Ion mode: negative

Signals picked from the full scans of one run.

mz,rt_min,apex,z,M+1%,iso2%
582.180,4.32,2.3e1,-,-,-
729.242,4.32,1.2e1,-,-,-
436.066,4.34,4.1e1,-,-,-
103.915,4.35,9.1e0,-,-,-
625.156,4.35,8.1e0,-,-,-
115.921,4.35,7.1e0,-,-,-
566.122,4.35,6.1e0,-,-,-
162.835,4.35,6.1e0,-,-,-
591.162,4.36,1.4e1,-,-,-
134.987,4.36,9.1e0,-,-,-
777.241,4.37,2.0e1,-,-,-
611.199,4.38,1.7e1,-,-,-
453.099,4.39,2.4e1,-,-,-
101.024,4.39,1.8e1,-,-,-
432.191,4.39,1.7e1,-,-,-
183.013,4.39,1.6e1,-,-,-
747.247,4.39,7.1e0,-,-,-
510.042,4.40,2.8e1,-,-,-
146.939,4.40,1.0e1,-,-,-
162.980,4.40,1.0e1,-,-,-
132.866,4.40,6.1e0,-,-,-
442.015,4.41,6.1e0,-,-,-
100.930,4.41,6.1e0,-,-,-
404.093,4.41,3.9e1,-,-,-
518.147,4.41,1.5e1,-,-,-
219.848,4.41,4.1e0,-,-,-
178.977,4.43,1.1e1,-,-,-
329.132,4.44,4.6e1,-,-,-
581.178,4.44,2.6e1,-,-,-
723.193,4.44,6.1e0,-,-,-
125.872,4.46,7.5e0,-,-,-
123.898,4.46,4.1e0,-,-,-
102.945,4.46,1.7e1,-,-,-
112.981,4.46,8.1e0,-,-,-
137.006,4.48,4.4e1,-,-,-
103.923,4.48,1.3e1,-,-,-
161.044,4.49,4.1e0,-,-,-
525.041,4.52,4.5e1,-,-,-
578.982,4.52,4.3e1,-,-,-
557.023,4.52,4.3e1,-,-,-
980.091,4.52,2.9e1,-,-,-
981.067,4.52,2.0e1,-,-,-
692.903,4.52,1.7e1,-,-,-
259.012,4.52,3.0e1,-,-,-
152.893,4.52,2.1e1,-,-,-
154.053,4.52,2.0e1,-,-,-
971.215,4.52,1.4e1,-,-,-
587.226,4.53,2.6e1,-,-,-
491.161,4.55,2.6e1,-,-,-
581.187,4.56,3.5e1,-,-,-
183.017,4.56,1.5e1,-,-,-
162.982,4.56,8.1e0,-,-,-
593.152,4.57,2.3e1,-,-,-
513.049,4.57,2.1e1,-,-,-
529.081,4.57,6.1e0,-,-,-
777.243,4.58,1.2e1,-,-,-
985.170,4.58,1.1e1,-,-,-
753.216,4.59,3.8e1,-,-,-
555.217,4.59,7.8e0,-,-,-
680.083,4.60,2.8e1,-,-,-
708.117,4.60,1.3e1,-,-,-
1182.770,4.61,4.8e1,-,-,-
722.060,4.61,3.5e1,1,65,-
646.127,4.61,2.6e1,-,-,-
1167.783,4.61,1.1e1,-,-,-
785.201,4.61,1.0e1,-,-,-
623.145,4.61,1.0e1,-,-,-
681.076,4.62,3.1e1,-,-,-
893.184,4.62,2.6e1,-,-,-
661.105,4.62,2.6e1,-,-,-
726.052,4.62,2.0e1,-,-,-
630.548,4.62,1.8e1,-,-,-
669.039,4.62,1.7e1,-,-,-
372.047,4.62,1.7e1,-,-,-
631.071,4.63,3.9e1,-,-,-
795.228,4.63,2.7e1,-,-,-
668.054,4.63,2.3e1,-,-,-
920.132,4.63,2.1e1,-,-,-
775.982,4.63,1.8e1,-,-,-
666.051,4.63,3.9e1,-,-,-
446.057,4.63,2.8e1,-,-,-
722.076,4.64,1.9e1,-,-,-
573.251,4.64,1.0e1,-,-,-
667.261,4.65,2.2e1,-,-,-
261.003,4.65,8.1e0,-,-,-
183.012,4.66,1.6e1,-,-,-
618.102,4.67,4.4e1,-,-,-
474.150,4.68,3.8e1,-,-,-
595.180,4.68,1.7e1,-,-,-
153.090,4.68,1.2e1,-,-,-
134.986,4.68,9.5e0,-,-,-
117.928,4.68,9.1e0,-,-,-
112.985,4.68,5.1e0,-,-,-
607.161,4.69,4.4e1,-,-,-
620.114,4.69,3.2e1,-,-,-
803.210,4.70,9.8e0,-,-,-
633.267,4.71,2.6e1,-,-,-
523.206,4.72,9.0e0,-,-,-
741.198,4.72,4.7e0,-,-,-
667.162,4.73,1.7e1,-,-,-
145.931,4.73,6.1e0,-,-,-
804.246,4.74,7.1e0,-,-,-
859.218,4.74,6.1e0,-,-,-
891.241,4.75,1.3e1,-,-,-
807.292,4.76,5.1e0,-,-,-
717.267,4.77,2.8e1,-,-,-
475.143,4.77,8.1e0,-,-,-
477.061,4.78,2.3e1,-,-,-
371.115,4.78,1.6e1,-,-,-
698.153,4.78,1.2e1,-,-,-
961.219,4.78,7.1e0,-,-,-
359.142,4.79,1.8e1,-,-,-
551.189,4.79,1.4e1,-,-,-
342.119,4.79,2.8e1,-,-,-
517.052,4.79,2.4e1,-,-,-
596.213,4.79,1.6e1,-,-,-
100.932,4.79,7.1e0,-,-,-
739.175,4.79,5.1e0,-,-,-
225.106,4.80,1.5e1,-,-,-
602.121,4.80,1.1e1,-,-,-
633.070,4.80,7.1e0,-,-,-
390.136,4.81,1.4e1,-,-,-
102.952,4.83,2.0e1,-,-,-
134.986,4.83,1.0e1,-,-,-
346.123,4.83,6.1e0,-,-,-
262.853,4.83,5.1e0,-,-,-
787.198,4.85,3.2e1,-,-,-
795.251,4.85,8.1e0,-,-,-
762.264,4.85,4.1e0,-,-,-
513.117,4.85,2.9e1,-,-,-
183.016,4.86,2.0e1,-,-,-
118.992,4.86,1.1e1,-,-,-
309.099,4.89,3.6e1,-,-,-
729.060,4.90,4.6e1,-,-,-
1074.129,4.90,3.6e1,-,-,-
780.037,4.90,3.3e1,-,-,-
649.177,4.90,2.8e1,-,-,-
1041.189,4.90,2.6e1,-,-,-
740.052,4.90,2.5e1,-,-,-
477.063,4.90,2.4e1,-,-,-
1466.124,4.90,1.7e1,-,-,-
428.970,4.90,1.5e1,-,-,-
187.938,4.90,1.3e1,-,-,-
231.931,4.90,7.2e0,-,-,-
166.062,4.90,4.5e1,-,-,-
151.034,4.90,2.9e1,-,-,-
437.980,4.90,2.2e1,-,-,-
755.050,4.90,1.6e1,-,-,-
833.999,4.90,1.2e1,-,-,-
115.919,4.90,1.1e1,-,-,-
619.043,4.90,8.4e0,-,-,-
1075.144,4.91,4.7e1,-,-,-
207.023,4.91,2.6e1,-,-,-
771.037,4.91,2.1e1,-,-,-
116.004,4.91,1.3e1,-,-,-
384.979,4.91,9.1e0,-,-,-
711.135,4.92,4.7e1,-,-,-
178.061,4.92,4.5e1,-,-,-
440.985,4.92,4.2e1,-,-,-
695.145,4.92,3.6e1,-,-,-
1070.110,4.92,3.0e1,-,-,-
351.012,4.92,2.9e1,-,-,-
481.992,4.92,2.9e1,-,-,-
152.043,4.92,1.5e1,-,-,-
195.026,4.93,1.4e1,-,-,-
429.107,4.94,2.6e1,-,-,-
379.037,4.94,1.3e1,-,-,-
351.157,4.95,4.2e1,-,-,-
769.018,4.96,1.6e1,-,-,-
102.947,4.97,1.5e1,-,-,-
687.083,4.97,1.4e1,-,-,-
429.093,4.97,1.1e1,-,-,-
163.038,4.98,4.9e1,-,-,-
717.064,4.98,4.3e1,-,-,-
420.981,4.98,3.5e1,-,-,-
143.949,4.98,3.2e1,-,-,-
807.248,4.98,1.2e1,-,-,-
112.981,4.98,5.1e0,-,-,-
526.001,4.99,3.0e1,-,-,-
737.055,4.99,2.6e1,-,-,-
716.029,4.99,2.5e1,-,-,-
705.104,4.99,2.5e1,-,-,-
748.042,4.99,2.2e1,-,-,-
785.982,4.99,2.1e1,-,-,-
436.962,4.99,1.9e1,-,-,-
232.936,4.99,8.1e0,-,-,-
813.313,5.00,3.3e1,-,-,-
699.103,5.00,2.6e1,-,-,-
207.028,5.00,2.3e1,-,-,-
788.985,5.00,1.3e1,-,-,-
526.994,5.01,1.1e1,-,-,-
146.938,5.01,8.1e0,-,-,-
456.000,5.01,2.4e1,-,-,-
729.214,5.02,2.2e1,-,-,-
495.070,5.02,1.6e1,-,-,-
693.264,5.03,1.8e1,-,-,-
577.148,5.04,2.2e1,1,34,-
117.928,5.04,8.1e0,-,-,-
494.071,5.05,4.0e1,-,-,-
447.089,5.05,3.2e1,-,-,-
115.919,5.05,1.1e1,-,-,-
618.098,5.06,3.5e1,-,-,-
162.982,5.06,8.3e0,-,-,-
112.979,5.06,7.1e0,-,-,-
571.248,5.07,1.6e1,-,-,-
151.041,5.07,7.1e0,-,-,-
745.160,5.07,6.4e0,-,-,-
118.992,5.07,6.1e0,-,-,-
763.257,5.09,3.0e1,-,-,-
389.123,5.09,1.5e1,-,-,-
119.050,5.09,1.3e1,-,-,-
428.100,5.10,8.4e0,-,-,-
206.972,5.11,1.3e1,-,-,-
445.104,5.11,1.2e1,-,-,-
163.040,5.11,1.1e1,-,-,-
711.129,5.12,1.0e1,-,-,-
610.088,5.12,1.6e1,-,-,-
655.118,5.12,1.2e1,-,-,-
483.975,5.12,5.1e0,-,-,-
477.033,5.12,3.0e0,-,-,-
367.177,5.13,2.3e1,-,-,-
615.261,5.13,1.4e1,-,-,-
372.040,5.13,1.3e1,-,-,-
146.935,5.13,1.2e1,-,-,-
409.184,5.14,3.7e1,-,-,-
470.216,5.14,2.8e1,-,-,-
162.984,5.15,1.1e1,-,-,-
815.220,5.16,1.0e1,-,-,-
898.122,5.17,3.8e1,-,-,-
427.104,5.17,2.4e1,-,-,-
819.219,5.17,2.3e1,-,-,-
603.259,5.18,9.1e0,-,-,-
125.875,5.18,1.0e1,-,-,-
101.024,5.18,6.1e0,-,-,-
437.205,5.19,4.2e1,-,-,-
103.920,5.19,1.4e1,-,-,-
447.181,5.19,1.1e1,-,-,-
577.146,5.20,4.1e1,-,-,-
632.074,5.20,8.1e0,-,-,-
357.132,5.20,7.1e0,-,-,-
133.012,5.21,2.2e1,-,-,-
118.990,5.21,8.3e0,-,-,-
829.181,5.21,8.1e0,-,-,-
776.255,5.23,1.0e1,-,-,-
115.004,5.24,8.4e0,-,-,-
662.264,5.24,6.1e0,-,-,-
103.915,5.25,1.1e1,-,-,-
100.932,5.26,4.1e0,-,-,-
576.997,5.27,4.9e1,-,-,-
416.100,5.27,4.1e1,-,-,-
724.206,5.27,7.8e0,-,-,-
777.279,5.27,5.2e0,-,-,-
152.897,5.28,1.3e1,-,-,-
586.945,5.28,1.1e1,-,-,-
515.003,5.29,3.6e1,-,-,-
978.126,5.29,3.5e1,-,-,-
678.129,5.29,2.7e1,-,-,-
518.008,5.29,2.2e1,-,-,-
845.235,5.29,1.3e1,-,-,-
781.285,5.30,2.5e1,-,-,-
519.999,5.30,1.2e1,-,-,-
546.089,5.30,5.1e0,-,-,-
942.186,5.31,9.1e0,-,-,-
792.235,5.32,1.0e1,-,-,-
178.976,5.33,9.8e0,-,-,-
146.938,5.34,8.1e0,-,-,-
922.290,5.34,7.1e0,-,-,-
759.241,5.34,3.2e1,1,56,-
800.218,5.34,2.4e1,-,-,-
678.145,5.34,2.0e1,-,-,-
115.920,5.34,1.5e1,-,-,-
401.118,5.35,5.1e0,-,-,-
468.032,5.36,1.7e1,-,-,-
923.310,5.36,1.1e1,-,-,-
811.258,5.37,1.0e1,-,-,-
103.916,5.37,9.1e0,-,-,-
579.141,5.37,6.1e0,-,-,-
128.926,5.37,5.1e0,-,-,-
700.215,5.38,3.1e1,-,-,-
795.305,5.38,2.6e1,-,-,-
125.876,5.38,1.5e1,-,-,-
117.930,5.38,1.3e1,-,-,-
639.178,5.38,1.1e1,-,-,-
654.156,5.39,4.4e1,-,-,-
704.247,5.39,2.6e1,-,-,-
134.991,5.39,1.0e1,-,-,-
781.231,5.39,8.1e0,-,-,-
583.197,5.39,6.1e0,-,-,-
638.152,5.40,2.9e1,-,-,-
179.105,5.40,2.7e1,-,-,-
133.010,5.40,1.0e1,-,-,-
501.150,5.41,2.9e1,-,-,-
135.118,5.41,8.9e0,-,-,-
692.067,5.42,1.6e1,-,-,-
247.062,5.43,3.0e1,-,-,-
102.949,5.43,2.4e1,-,-,-
206.971,5.43,1.7e1,-,-,-
717.049,5.43,7.1e0,-,-,-
100.932,5.43,7.1e0,-,-,-
613.144,5.44,1.1e1,-,-,-
127.868,5.45,1.2e1,-,-,-
659.273,5.45,8.1e0,-,-,-
137.006,5.45,4.2e1,-,-,-
389.175,5.45,1.1e1,-,-,-
183.013,5.46,1.6e1,-,-,-
536.306,5.46,7.1e0,-,-,-
651.263,5.46,7.1e0,-,-,-
480.087,5.47,1.2e1,-,-,-
145.933,5.47,1.0e1,-,-,-
645.249,5.48,1.4e1,-,-,-
387.141,5.49,3.0e1,-,-,-
173.873,5.51,9.1e0,-,-,-
759.243,5.51,2.8e1,-,-,-
146.932,5.51,1.1e1,-,-,-
134.986,5.51,9.1e0,-,-,-
115.918,5.52,2.0e1,-,-,-
659.277,5.52,2.0e1,-,-,-
691.110,5.52,8.1e0,-,-,-
519.319,5.52,7.1e0,-,-,-
616.209,5.52,4.1e0,-,-,-
621.314,5.53,5.3e0,-,-,-
508.097,5.55,1.6e1,-,-,-
385.143,5.55,1.0e1,-,-,-
145.927,5.55,9.1e0,-,-,-
677.130,5.56,2.9e1,-,-,-
103.920,5.56,1.2e1,-,-,-
791.248,5.56,1.0e1,-,-,-
170.833,5.56,6.6e0,-,-,-
102.946,5.57,2.1e1,-,-,-
206.973,5.58,1.7e1,-,-,-
100.929,5.58,9.1e0,-,-,-
101.940,5.58,3.0e0,-,-,-
145.930,5.59,7.1e0,-,-,-
623.195,5.61,2.7e1,-,-,-
127.869,5.61,1.1e1,-,-,-
776.256,5.62,7.1e0,-,-,-
103.925,5.62,1.0e1,-,-,-
117.924,5.62,8.1e0,-,-,-
102.950,5.63,2.3e1,-,-,-
115.921,5.63,1.4e1,-,-,-
624.196,5.63,7.1e0,-,-,-
135.902,5.64,9.1e0,-,-,-
647.242,5.64,9.1e0,-,-,-
160.901,5.64,6.1e0,-,-,-
118.995,5.65,8.1e0,-,-,-
170.827,5.66,4.1e0,-,-,-
225.111,5.67,3.9e1,-,-,-
125.870,5.67,1.9e1,-,-,-
451.057,5.67,5.1e0,-,-,-
779.326,5.67,3.0e0,-,-,-
162.981,5.67,1.8e1,-,-,-
160.841,5.68,6.1e0,-,-,-
759.259,5.70,6.1e0,-,-,-
112.987,5.71,6.1e0,-,-,-
115.919,5.72,1.6e1,-,-,-
561.009,5.72,5.1e0,-,-,-
217.857,5.72,4.1e0,-,-,-
162.985,5.73,1.1e1,-,-,-
735.068,5.73,6.1e0,-,-,-
173.872,5.73,5.1e0,-,-,-
663.262,5.74,3.2e1,-,-,-
543.167,5.74,2.8e1,-,-,-
664.254,5.74,1.9e1,-,-,-
693.091,5.75,2.7e1,-,-,-
639.157,5.75,1.3e1,-,-,-
629.124,5.75,1.0e1,-,-,-
801.252,5.75,7.1e0,-,-,-
114.930,5.75,6.1e0,-,-,-
677.131,5.76,2.9e1,-,-,-
613.134,5.76,2.3e1,-,-,-
555.098,5.76,1.6e1,-,-,-
707.113,5.76,1.6e1,-,-,-
183.013,5.76,1.6e1,-,-,-
716.031,5.77,1.1e1,-,-,-
837.054,5.77,4.1e0,-,-,-
946.256,5.78,6.1e0,-,-,-
543.178,5.78,1.3e1,-,-,-
743.048,5.78,8.1e0,-,-,-
582.204,5.78,7.5e0,-,-,-
677.115,5.79,1.7e1,-,-,-
521.137,5.79,1.3e1,-,-,-
100.935,5.79,1.1e1,-,-,-
118.991,5.79,8.1e0,-,-,-
187.975,5.79,4.7e0,-,-,-
476.065,5.79,4.1e0,-,-,-
134.985,5.80,1.6e1,-,-,-
824.295,5.80,5.1e0,-,-,-
133.006,5.80,5.1e0,-,-,-
529.274,5.81,8.1e0,-,-,-
112.984,5.83,6.1e0,-,-,-
103.922,5.83,1.2e1,-,-,-
115.921,5.84,1.8e1,-,-,-
554.104,5.84,1.6e1,-,-,-
627.230,5.85,5.1e0,-,-,-
759.285,5.85,5.1e0,-,-,-
574.254,5.85,4.1e0,-,-,-
476.065,5.85,4.1e0,-,-,-
521.332,5.86,1.6e1,-,-,-
162.834,5.86,1.1e1,-,-,-
819.263,5.87,2.0e1,-,-,-
